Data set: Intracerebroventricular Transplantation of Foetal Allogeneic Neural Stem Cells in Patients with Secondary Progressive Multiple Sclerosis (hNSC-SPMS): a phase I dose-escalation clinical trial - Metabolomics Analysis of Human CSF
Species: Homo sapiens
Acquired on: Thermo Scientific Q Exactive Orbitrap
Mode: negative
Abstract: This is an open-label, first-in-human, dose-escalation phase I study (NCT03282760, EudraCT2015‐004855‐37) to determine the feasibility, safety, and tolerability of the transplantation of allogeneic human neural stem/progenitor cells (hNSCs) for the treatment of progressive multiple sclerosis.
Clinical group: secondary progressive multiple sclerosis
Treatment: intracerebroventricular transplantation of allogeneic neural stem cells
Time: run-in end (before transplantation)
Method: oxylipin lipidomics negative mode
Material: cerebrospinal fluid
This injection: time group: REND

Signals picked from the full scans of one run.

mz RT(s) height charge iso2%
785.054 344 7.2e4 1 99
750.078 344 2.5e4 - -
751.076 344 2.4e4 - -
795.148 345 1.3e5 1 87
659.027 345 1.8e5 1 47
669.121 345 8.8e4 1 -
641.015 345 3.6e4 - -
655.069 345 5.0e4 - -
598.102 345 2.5e4 - -
216.124 345 2.2e4 - -
598.080 346 4.7e4 1 -
147.019 346 2.3e4 - -
701.166 346 2.3e5 1 26
423.009 346 1.3e5 1 -
539.093 346 1.3e5 1 -
589.070 346 1.0e5 - -
304.964 346 9.6e4 - -
771.116 346 8.6e4 - -
772.117 346 8.2e4 1 -
710.165 346 7.5e4 - -
590.071 346 6.7e4 - -
477.343 346 6.2e4 1 -
681.151 346 5.5e4 1 -
389.058 346 4.5e4 - -
712.164 346 4.3e4 - -
715.182 346 3.9e4 1 -
393.017 346 3.9e4 - -
414.997 346 3.2e4 - -
642.015 346 2.2e4 - -
669.459 346 2.1e4 - -
725.175 346 2.1e4 - -
419.051 346 2.9e5 1 17
696.147 346 1.8e5 1 48
642.108 346 1.6e5 - -
347.011 346 1.2e5 1 -
522.322 346 1.2e5 1 29
699.148 346 1.1e5 1 -
465.056 346 1.1e5 1 -
695.165 346 9.6e4 - -
734.066 346 8.1e4 1 -
